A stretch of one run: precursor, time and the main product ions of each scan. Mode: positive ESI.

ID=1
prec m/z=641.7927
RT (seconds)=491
641.7916:100.0
387.2369:1.1
369.2255:1.5
239.0950:1.4
227.1279:1.5
225.0437:1.5
207.1050:2.6
189.0966:1.1
177.1120:1.2
167.0553:3.4
163.0790:2.1
149.0451:1.5
147.0479:2.8
133.0864:3.9
119.0525:3.7
89.0603:2.8
END

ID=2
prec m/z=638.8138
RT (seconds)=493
613.2134:20.8
361.0294:22.7
360.0300:21.1
359.0274:34.4
357.0720:22.7
355.0677:32.8
309.2769:28.7
299.0613:37.1
239.1003:39.9
225.0421:36.1
221.1388:20.1
207.1049:58.2
189.0948:26.1
177.1116:47.1
168.0578:22.5
167.0563:61.5
163.0797:41.6
147.0470:100.0
145.0673:27.0
133.0857:59.1
119.0539:88.3
89.0598:63.9
END

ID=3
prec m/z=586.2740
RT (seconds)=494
377.3089:23.7
359.0253:38.0
357.0716:22.0
333.1671:60.4
299.0647:24.1
263.1595:47.8
239.0910:23.4
233.1191:21.0
225.0455:29.8
208.1003:22.0
207.1042:42.0
177.1186:25.4
167.0562:42.7
163.0787:72.2
151.1137:23.4
147.0476:54.6
145.0648:20.3
133.0850:77.0
119.0527:100.0
89.0618:48.1
77.0254:22.0
75.0252:24.7
END

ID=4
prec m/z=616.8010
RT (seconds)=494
615.2058:20.2
613.2120:24.5
359.0256:39.5
357.0692:25.0
349.1830:21.0
299.0624:32.3
239.0957:37.1
224.0638:19.1
223.0621:19.1
207.1033:50.5
189.0919:26.1
177.1129:46.0
168.0599:19.1
167.0559:66.4
163.0791:37.9
147.0474:66.7
145.0687:20.2
133.0885:36.8
121.0568:25.5
120.0519:20.4
119.0527:100.0
89.0618:71.8
END

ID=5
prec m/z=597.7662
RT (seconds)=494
597.7659:100.0
355.0705:1.8
239.0956:3.4
225.0441:1.9
207.1057:4.7
189.0928:1.8
168.0557:3.1
167.0544:8.1
163.0809:3.3
149.0449:3.7
147.0467:4.2
134.0894:2.8
133.0857:4.8
119.0533:7.0
89.0609:2.5
END

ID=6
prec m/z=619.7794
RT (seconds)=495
619.7781:100.0
617.4383:22.2
614.2261:6.3
540.0084:11.8
477.9927:12.4
394.0012:6.3
361.1959:10.3
349.1853:5.6
335.1799:9.2
313.2793:6.5
287.9448:8.0
285.0056:5.9
239.0942:11.8
225.0436:7.5
177.1131:6.2
167.0561:10.0
149.0441:6.1
147.0498:5.8
119.0529:10.4
117.0911:5.8
93.0714:5.0
89.0582:7.7
END

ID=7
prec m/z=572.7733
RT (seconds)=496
318.1766:17.4
317.1711:59.5
299.0592:15.8
293.1700:14.9
263.1609:27.5
251.1319:17.6
239.0965:25.2
207.1024:27.5
195.0471:17.8
177.1117:22.7
168.0548:21.5
167.0562:44.4
163.0796:46.9
147.0481:26.1
145.0674:24.3
133.0862:71.4
121.0317:13.7
120.0521:17.6
119.0518:100.0
89.0610:45.8
77.0048:16.2
75.0253:15.1
END

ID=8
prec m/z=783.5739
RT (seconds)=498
781.5336:2.5
781.4903:3.3
525.2939:2.3
431.2748:4.3
415.2728:2.6
414.2690:21.7
413.2658:66.8
395.3043:6.9
394.3004:30.0
393.2972:100.0
309.2826:3.0
301.1398:8.2
283.1760:2.3
282.1691:2.3
281.1716:9.8
207.1053:2.5
189.0164:3.2
183.1123:2.3
177.1099:3.8
145.0647:3.0
133.0843:4.0
124.0880:4.3
END

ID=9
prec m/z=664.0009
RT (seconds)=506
662.4615:11.2
661.4572:13.9
569.3159:11.1
551.3265:16.1
496.2698:11.5
495.2617:16.0
481.2597:10.5
479.2474:10.5
299.0618:14.4
283.1752:25.4
239.0929:16.9
225.0457:13.3
221.1404:26.9
188.1043:10.9
177.1123:67.5
167.0555:22.2
166.0900:21.7
145.0656:11.4
144.0773:22.0
133.0865:100.0
119.0522:17.4
89.0612:26.3
END

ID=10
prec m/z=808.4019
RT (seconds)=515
355.0695:14.6
300.0633:12.6
299.0615:33.6
251.1298:35.3
239.0930:25.7
233.1208:20.7
221.1364:11.8
208.1061:17.8
207.1044:48.7
189.0926:25.3
177.1118:62.9
167.0543:30.3
163.0784:48.4
159.1006:24.5
147.0474:59.1
145.0683:18.5
133.0861:100.0
120.0543:13.1
119.0523:56.0
117.0898:11.6
115.0738:11.5
89.0603:61.4
END

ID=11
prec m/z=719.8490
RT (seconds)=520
718.2989:36.8
717.7971:41.3
717.4817:37.3
717.3016:42.3
716.8011:50.1
716.2965:59.0
356.0695:27.1
355.0671:36.0
300.0609:27.6
299.0613:63.6
239.0940:75.2
225.0436:27.1
207.1050:62.1
177.1108:59.0
167.0553:46.1
163.0785:69.9
147.0473:70.7
145.0672:31.2
133.0862:100.0
119.0519:91.8
115.0768:26.5
89.0608:56.4
END

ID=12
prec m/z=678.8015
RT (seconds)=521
678.8005:100.0
355.0710:1.4
299.0609:3.3
240.0969:1.6
239.0967:3.0
225.0415:1.7
207.1056:3.6
189.0943:1.5
168.0538:1.5
167.0554:6.2
163.0777:2.5
149.0445:2.2
147.0471:4.4
145.0685:2.0
133.0854:4.2
119.0527:6.0
89.0609:2.7
END

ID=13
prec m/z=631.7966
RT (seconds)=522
355.0686:12.4
299.0610:22.8
251.1329:25.4
239.0939:39.3
207.1032:49.1
191.0713:12.8
189.0931:12.9
177.1100:18.6
168.0579:11.9
167.0551:66.0
163.0791:41.0
149.0448:23.3
147.0470:62.4
145.0671:15.0
133.0861:43.2
119.0523:100.0
89.0602:45.1
77.0062:14.6
END

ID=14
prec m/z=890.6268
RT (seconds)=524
890.6263:100.0
887.6750:1.0
886.6710:1.4
229.2058:2.8
228.2039:9.9
227.2002:11.5
END

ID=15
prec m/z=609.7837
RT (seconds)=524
607.4576:100.0
355.0731:48.9
329.2093:51.9
313.2780:37.6
311.1815:44.4
301.1710:46.6
299.0616:57.1
293.1742:54.9
283.2686:60.9
255.2378:39.1
241.0918:48.1
226.0436:36.1
195.0484:37.6
183.1044:47.4
167.1069:48.1
167.0527:56.4
163.0803:36.1
151.1133:41.3
147.0490:59.4
137.0956:36.8
133.0892:66.9
119.0525:81.9
END

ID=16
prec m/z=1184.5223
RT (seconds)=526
1184.5140:37.1
557.3347:40.2
515.2841:18.1
359.0262:14.5
355.0687:17.7
295.1573:25.7
251.1296:59.8
233.1203:13.4
221.1383:13.0
207.1048:79.2
189.0935:36.7
177.1120:49.3
167.0537:14.9
164.0813:14.5
163.0780:50.1
159.1011:18.8
147.0470:52.4
145.0685:12.2
133.0862:100.0
119.0527:52.2
115.0749:18.2
89.0603:29.8
END

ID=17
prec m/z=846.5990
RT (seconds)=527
846.5990:100.0
229.2072:2.1
228.2028:7.9
227.2004:8.9
END

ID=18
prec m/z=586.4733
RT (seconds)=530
586.4722:100.0
584.4331:17.3
583.4539:13.5
441.4942:9.9
412.3690:20.4
410.2737:8.8
317.1698:20.4
311.2521:13.3
308.2880:9.7
305.1723:12.1
303.1954:12.1
303.1523:11.4
302.1803:14.9
301.1791:34.4
291.1762:8.5
277.1488:14.5
247.1559:8.8
209.1524:8.8
171.0016:9.2
117.0867:9.0
109.1017:12.6
91.0567:9.0
END

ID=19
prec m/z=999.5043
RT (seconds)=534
999.5027:25.5
355.0700:16.0
299.0606:11.0
295.1559:11.0
251.1302:28.5
233.1211:11.5
207.1049:35.9
189.0947:20.8
188.1023:11.0
177.1120:43.4
167.0556:12.7
166.0907:11.9
163.0788:27.2
159.1013:18.9
147.0471:33.9
145.0682:10.8
144.0772:15.0
134.0893:9.2
133.0864:100.0
119.0529:32.4
115.0747:14.6
89.0609:41.7
END

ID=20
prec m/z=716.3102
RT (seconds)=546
716.3102:100.0
251.1300:0.8
240.0953:1.2
239.0945:2.4
225.0421:0.9
207.1054:2.1
177.1115:1.5
167.0554:2.6
163.0791:2.0
149.0460:1.3
147.0471:2.5
145.0686:0.8
133.0856:3.2
119.0528:3.5
89.0603:2.5
END

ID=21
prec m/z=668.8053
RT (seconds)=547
385.2356:9.6
355.0692:12.4
299.0603:20.5
251.1299:20.3
239.0933:39.1
225.0424:17.7
221.0843:10.6
207.1045:55.3
189.0925:13.3
177.1126:12.5
167.0544:48.3
165.0579:15.2
164.0806:9.8
163.0784:45.7
149.0447:26.2
147.0470:62.0
145.0672:18.2
133.0860:65.6
121.0315:10.6
119.0523:100.0
103.0215:10.0
89.0602:60.8
END

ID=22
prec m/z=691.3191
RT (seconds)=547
689.5197:16.4
355.0716:33.3
299.0615:57.2
251.1296:33.5
241.0951:17.4
239.0940:77.5
225.0414:22.3
207.1039:86.5
189.0940:23.3
177.1124:20.3
169.0358:23.7
168.0539:19.0
167.0562:64.9
165.0565:28.5
163.0782:86.8
149.0450:25.7
147.0475:74.3
145.0705:23.7
133.0853:99.5
119.0527:100.0
89.0599:90.7
75.0247:20.5
END

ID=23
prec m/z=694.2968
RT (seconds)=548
694.2955:100.0
300.0614:2.6
299.0627:3.2
285.0006:2.5
251.1266:2.4
239.0931:5.1
225.0436:3.8
223.0655:2.8
207.1045:5.9
177.1099:3.4
168.0569:2.4
167.0552:6.6
163.0785:8.7
149.0440:3.1
147.0475:5.2
145.0664:4.4
134.0910:2.9
133.0854:8.7
119.0517:10.4
89.0601:5.0
END

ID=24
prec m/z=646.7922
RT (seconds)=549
643.4877:31.2
393.2201:29.8
389.2300:28.4
363.2105:30.2
333.1682:80.5
299.0632:30.7
251.1319:24.7
239.0927:69.8
233.0773:29.8
207.1022:58.6
177.1129:60.9
168.0497:28.4
167.0542:43.2
163.0803:49.3
147.0458:100.0
145.0648:26.0
133.0860:69.8
119.0515:97.2
115.0774:27.4
89.0605:40.9
87.0465:26.5
77.0040:29.3
END

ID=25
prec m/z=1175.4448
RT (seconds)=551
1175.4425:100.0
1173.4890:4.7
1172.4917:8.2
1171.4921:4.8
469.2825:8.4
359.0258:2.7
252.1337:2.8
251.1302:12.5
233.1194:5.0
208.1073:3.8
207.1034:16.5
191.0728:3.3
189.0937:5.9
177.1122:6.1
163.0781:11.5
159.1011:3.7
148.0471:2.9
147.0469:12.0
145.0695:3.4
133.0858:13.7
119.0522:9.4
89.0597:4.6
END

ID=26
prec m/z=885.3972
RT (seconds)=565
885.3965:100.0
883.4193:1.2
882.9134:1.8
355.0694:1.7
251.1304:4.5
239.0944:2.8
233.1208:1.7
225.0416:1.9
207.1042:6.5
189.0941:2.7
177.1114:4.6
167.0545:2.4
163.0786:5.8
159.1016:1.7
149.0442:1.3
147.0469:6.7
145.0681:2.2
144.0779:1.6
133.0857:12.6
119.0525:6.5
115.0753:1.6
89.0600:6.2
END

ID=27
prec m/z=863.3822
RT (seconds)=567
863.3820:100.0
355.0674:1.8
299.0604:1.7
295.1556:1.6
251.1297:4.7
239.0930:4.1
233.1199:1.9
225.0419:2.7
221.1363:2.1
208.1056:1.7
207.1039:9.0
189.0921:3.2
177.1113:4.4
167.0543:3.2
163.0775:5.4
159.1008:1.8
149.0439:1.7
147.0460:8.2
145.0671:1.9
133.0857:10.6
119.0520:8.7
89.0599:5.6
END

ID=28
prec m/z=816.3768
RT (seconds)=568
355.0667:15.6
299.0592:22.4
251.1293:41.9
240.0941:9.9
239.0932:35.4
233.1186:15.0
225.0412:12.0
221.0816:10.4
207.1033:70.7
189.0932:23.9
177.1108:37.1
167.0544:25.8
163.0775:63.1
159.1004:13.7
149.0442:14.7
148.0484:11.4
147.0462:75.1
145.0674:21.0
133.0854:100.0
119.0517:82.1
115.0751:14.8
89.0599:56.9
END

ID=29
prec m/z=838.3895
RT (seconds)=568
356.0682:13.0
355.0658:16.8
299.0589:25.6
251.1294:46.6
239.0929:56.2
233.1189:23.6
225.0417:30.1
221.1373:12.8
207.1031:86.5
189.0926:22.8
177.1113:41.1
167.0535:27.9
163.0775:59.6
159.1015:19.4
147.0463:72.3
145.0675:26.3
134.0896:12.6
133.0850:100.0
119.0523:61.1
115.0755:29.3
89.0595:59.1
87.0452:13.2
END

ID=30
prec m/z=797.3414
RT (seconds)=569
797.3412:100.0
299.0606:0.7
251.1287:1.2
239.0930:1.9
225.0421:0.9
221.0816:1.0
207.1025:3.9
189.0927:1.1
177.1104:1.4
167.0543:1.4
163.0774:2.2
149.0438:0.8
147.0466:2.6
145.0673:0.9
133.0853:4.2
119.0518:3.5
89.0597:2.5
END

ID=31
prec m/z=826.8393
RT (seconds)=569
826.8344:100.0
797.8373:3.8
797.3392:5.5
796.8495:17.0
796.3380:12.0
355.0628:3.5
301.0564:4.5
251.1280:5.6
251.0643:3.5
239.0926:4.7
207.1056:13.5
177.1126:8.1
167.0560:4.4
163.0777:8.1
147.0467:13.0
145.0675:5.6
133.0858:12.0
120.0538:3.9
119.0525:10.8
115.0738:3.7
89.0618:5.1
87.0471:3.6
END

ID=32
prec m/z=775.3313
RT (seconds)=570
775.3300:100.0
299.0596:0.9
251.1286:1.4
241.0914:0.6
240.0948:0.8
239.0946:1.9
225.0416:1.6
208.1046:0.7
207.1039:2.1
191.0730:0.7
189.0942:1.1
177.1111:1.3
167.0559:1.7
164.0803:0.7
163.0774:2.4
149.0446:0.8
147.0468:2.9
145.0681:0.8
133.0852:3.1
119.0524:3.0
115.0744:0.7
89.0599:2.2
END

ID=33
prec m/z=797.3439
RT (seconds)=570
797.3429:100.0
795.6360:1.6
795.5673:1.8
299.0615:2.6
251.1307:2.6
241.0922:1.6
239.0941:3.4
233.1212:1.5
225.0440:2.2
221.0835:1.8
207.1046:3.9
189.0930:1.6
177.1107:2.5
167.0539:4.4
163.0784:4.4
159.1013:1.5
149.0435:2.0
147.0467:2.9
145.0657:1.8
133.0859:5.6
119.0514:3.3
89.0595:3.6
END

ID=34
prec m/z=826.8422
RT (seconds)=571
826.8403:100.0
299.0620:1.7
251.1326:2.8
241.0933:1.1
239.0959:3.5
225.0441:1.7
208.1069:1.3
207.1056:4.5
189.0965:1.6
177.1129:4.5
167.0552:3.7
165.0604:1.4
163.0792:5.0
149.0451:1.2
147.0483:5.9
145.0676:1.5
133.0862:6.6
119.0528:8.4
115.0773:1.5
89.0604:3.4
END

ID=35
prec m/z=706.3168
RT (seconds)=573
703.5129:12.0
355.0703:11.7
299.0603:18.4
251.1303:32.4
240.0943:12.7
239.0952:44.1
225.0438:18.8
207.1050:80.7
189.0940:17.5
177.1118:32.8
167.0552:42.2
165.0594:15.4
163.0781:59.5
149.0454:17.6
147.0472:85.0
145.0674:26.1
133.0862:91.2
121.0313:13.7
120.0536:13.0
119.0531:100.0
89.0603:47.9
77.0060:12.2
END

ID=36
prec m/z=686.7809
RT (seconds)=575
686.7805:100.0
684.5372:2.3
431.2767:2.2
403.2446:2.5
267.2314:3.4
239.0946:3.0
225.0450:2.2
207.1049:5.0
191.0727:2.1
167.0557:8.8
163.0791:3.4
147.0465:4.4
133.0857:4.5
120.0522:2.0
119.0527:9.9
77.0089:2.2
END

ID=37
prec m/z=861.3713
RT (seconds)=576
859.6358:48.1
858.6357:100.0
857.6330:98.7
299.0626:15.0
295.1573:17.4
251.1302:79.5
239.0934:36.3
233.1214:16.3
225.0425:23.8
207.1045:82.8
189.0945:22.7
177.1121:30.3
167.0552:29.2
163.0788:80.5
149.0455:17.6
148.0485:15.2
147.0467:76.0
145.0679:24.9
133.0860:95.1
119.0526:72.4
115.0754:18.0
89.0606:32.6
END

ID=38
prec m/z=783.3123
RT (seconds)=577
783.3112:100.0
299.0612:1.3
255.2302:0.9
251.1302:1.5
249.1523:0.9
240.0947:0.8
239.0936:3.1
225.0422:1.5
207.1035:3.9
177.1119:1.3
167.0552:2.8
163.0782:4.2
149.0443:1.5
148.0493:1.0
147.0471:4.5
145.0680:1.0
133.0856:3.6
119.0527:4.2
89.0601:3.0
END

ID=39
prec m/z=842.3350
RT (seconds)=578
842.3337:100.0
840.6242:1.4
839.6177:1.5
299.0602:1.5
251.1301:3.2
239.0945:2.5
225.0418:1.5
208.1048:1.2
207.1044:4.9
189.0941:1.4
177.1133:1.8
167.0544:2.0
165.0564:1.1
164.0801:1.1
163.0778:5.4
149.0451:2.7
147.0478:4.4
145.0678:1.6
133.0862:5.4
119.0516:5.8
89.0603:3.1
END

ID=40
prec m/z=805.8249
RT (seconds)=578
805.8242:55.1
804.3219:59.5
803.5936:4.8
284.2672:9.1
283.2625:100.0
256.2352:2.6
255.2316:35.8
228.2028:8.5
227.1999:83.1
207.1049:4.0
167.0549:2.3
163.0790:2.8
147.0477:3.2
133.0864:5.2
119.0537:6.4
89.0605:3.4
END

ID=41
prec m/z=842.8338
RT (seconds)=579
842.8331:100.0
841.3325:88.9
840.8777:2.1
840.6232:16.4
840.3706:1.9
839.6200:17.2
251.1300:4.1
239.0950:5.1
225.0417:4.1
208.1052:2.3
207.1032:6.2
189.0931:2.6
177.1120:5.3
167.0544:4.3
163.0775:3.4
149.0448:2.4
147.0469:7.3
133.0855:8.6
119.0522:9.4
89.0603:2.7
87.0447:1.9
END

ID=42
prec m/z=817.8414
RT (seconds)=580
815.5717:65.6
815.0685:50.4
814.5693:48.3
355.0693:16.9
299.0596:18.1
295.1551:18.1
251.1278:37.1
239.0953:34.0
208.1048:13.6
207.1037:91.7
189.0931:19.2
177.1120:32.8
167.0548:39.7
165.0570:16.6
163.0778:72.7
149.0445:21.0
147.0471:100.0
145.0681:15.1
133.0853:65.1
119.0523:89.6
89.0597:65.9
75.0279:16.3
END

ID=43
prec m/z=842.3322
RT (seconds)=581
842.3327:100.0
840.6194:16.7
839.6176:22.6
251.1291:4.0
239.0941:5.3
207.1048:7.8
189.0931:3.3
177.1113:4.4
167.0551:4.6
166.0902:3.9
163.0779:6.1
149.0439:2.6
147.0474:7.2
145.0656:2.1
144.0782:2.3
133.0856:10.4
119.0524:7.4
89.0601:3.4
END

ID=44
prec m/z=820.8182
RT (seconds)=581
820.8193:100.0
819.3180:96.7
817.6107:2.1
307.2621:3.4
299.0600:2.8
283.2606:6.6
251.1293:3.7
239.0933:3.6
207.1039:5.2
189.0945:2.3
177.1106:4.5
167.0552:2.8
163.0776:5.4
149.0450:2.0
147.0466:6.8
133.0853:8.7
119.0508:7.0
89.0605:4.3
END

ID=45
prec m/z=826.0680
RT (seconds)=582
823.6877:10.6
823.6255:31.1
823.3151:10.6
822.8193:24.7
822.3141:31.5
821.8151:12.1
821.3038:15.4
284.2654:23.8
283.2620:100.0
283.1733:10.1
270.2473:10.5
269.2456:41.4
255.2301:29.4
239.0925:13.9
207.1037:9.8
178.1140:10.0
177.1105:44.9
145.0689:9.8
134.0883:15.1
133.0850:47.9
119.0533:16.8
89.0601:36.4
END

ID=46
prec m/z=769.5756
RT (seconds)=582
769.5737:100.0
767.5794:3.2
767.3481:2.4
485.2829:5.4
307.2606:1.9
284.2628:4.3
283.2586:2.7
283.1730:3.6
265.1620:2.6
228.2035:2.1
227.1983:2.0
188.1017:1.8
178.1152:1.7
177.1106:7.1
167.0525:2.6
166.0880:2.8
147.0452:1.8
144.0768:2.5
134.0911:2.1
133.0853:15.4
119.0507:2.7
89.0607:1.9
END

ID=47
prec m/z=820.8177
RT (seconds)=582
820.8163:97.3
819.3165:100.0
818.9626:2.0
818.8557:2.6
311.2911:2.1
307.2617:8.0
284.2625:4.4
283.2614:16.5
269.2454:4.4
240.0947:2.1
239.0932:5.1
207.1043:8.5
177.1123:4.1
167.0551:2.9
163.0785:3.4
149.0416:2.7
147.0480:8.0
145.0680:2.5
133.0860:8.8
119.0519:7.3
89.0608:2.2
END

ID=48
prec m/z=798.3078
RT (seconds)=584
798.3062:100.0
796.5983:13.0
796.4454:2.0
795.5922:17.2
299.0597:1.9
283.1758:2.7
281.0496:1.9
251.1298:2.7
239.0935:4.0
221.1378:3.2
207.1035:6.8
195.0515:2.0
189.0928:2.2
188.1044:3.6
177.1126:7.8
167.0552:3.3
166.0901:3.5
163.0777:3.9
147.0481:6.8
133.0857:14.6
119.0526:6.8
89.0606:3.2
END

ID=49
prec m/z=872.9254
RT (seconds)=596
355.0688:17.0
299.0611:22.2
295.1564:14.4
251.1298:49.1
239.0937:37.8
233.1195:17.2
225.0421:16.7
221.0849:11.5
208.1066:14.2
207.1046:89.7
189.0935:31.8
177.1117:39.3
167.0552:25.0
163.0787:60.5
159.1016:20.6
149.0450:16.8
147.0472:76.6
145.0679:19.6
133.0862:100.0
119.0525:73.5
115.0755:16.8
89.0602:40.9
END

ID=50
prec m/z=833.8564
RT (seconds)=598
833.8557:100.0
299.0621:0.6
251.1319:1.0
239.0935:1.1
207.1045:1.4
177.1129:0.7
167.0550:1.0
163.0782:0.9
147.0470:1.5
133.0866:2.1
119.0524:2.0
115.0753:0.6
89.0603:1.3
END

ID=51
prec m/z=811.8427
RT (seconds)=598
811.8418:100.0
809.6296:2.2
355.0695:1.9
336.9299:2.5
251.1296:3.9
239.0909:6.1
225.0406:3.3
221.0829:2.4
207.1043:5.5
189.0964:2.5
177.1141:2.2
167.0568:4.4
165.0556:2.3
163.0776:5.5
158.9622:2.5
147.0475:10.6
145.0674:2.0
133.0860:7.0
121.0313:1.9
119.0530:10.7
115.0731:2.2
89.0602:5.5
END

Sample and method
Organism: Homo sapiens
Mass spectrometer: maXis
Sample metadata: treatment: immunosuppressant therapy after organ transplant; method: reverse phase C18, ESI positive, maXis Impact HD; extract: methanol 100%; clinical group: transplant recipients, chronic illness; material: hand skin swab; side: Left; time: clinic visit
Study: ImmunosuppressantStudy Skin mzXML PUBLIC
